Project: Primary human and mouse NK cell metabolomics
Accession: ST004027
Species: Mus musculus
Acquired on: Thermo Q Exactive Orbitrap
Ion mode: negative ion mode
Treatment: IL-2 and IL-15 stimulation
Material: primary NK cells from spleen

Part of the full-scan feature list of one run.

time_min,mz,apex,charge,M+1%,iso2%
20.73,134.985,9.6e3,-,-,-
20.73,144.074,8.5e3,-,-,-
20.73,305.124,8.1e3,-,-,-
20.73,172.061,7.7e3,-,-,-
20.73,225.077,7.7e3,-,-,-
20.73,97.029,6.4e3,-,-,-
20.73,276.933,5.1e3,-,-,-
20.77,653.050,1.8e4,-,-,-
20.77,116.034,9.1e3,-,-,-
20.77,261.098,9.0e3,-,-,-
20.77,229.072,8.8e3,-,-,-
20.77,289.166,8.1e3,-,-,-
20.77,155.959,6.4e3,-,-,-
20.77,253.145,6.1e3,-,-,-
20.77,684.049,5.8e3,-,-,-
20.77,172.916,5.0e3,-,-,-
20.81,407.902,2.3e4,-,-,-
20.81,203.056,9.1e3,-,-,-
20.81,636.022,8.5e3,-,-,-
20.81,204.954,7.9e3,-,-,-
20.81,430.819,7.8e3,-,-,-
20.81,172.097,7.1e3,-,-,-
20.81,260.122,7.0e3,-,-,-
20.81,287.150,6.8e3,-,-,-
20.81,345.155,5.5e3,-,-,-
20.81,348.871,5.4e3,-,-,-
20.81,145.000,5.0e3,-,-,-
20.85,116.042,8.2e3,-,-,-
20.85,206.975,7.5e3,-,-,-
20.85,391.198,6.6e3,-,-,-
20.85,371.066,6.5e3,-,-,-
20.85,138.986,6.2e3,-,-,-
20.85,133.065,5.9e3,-,-,-
20.90,329.925,1.4e4,-,-,-
20.90,293.161,1.1e4,-,-,-
20.90,315.182,8.6e3,-,-,-
20.90,96.996,7.5e3,-,-,-
20.90,513.024,5.6e3,-,-,-
20.90,137.027,4.7e3,-,-,-
20.93,173.969,1.5e4,-,-,-
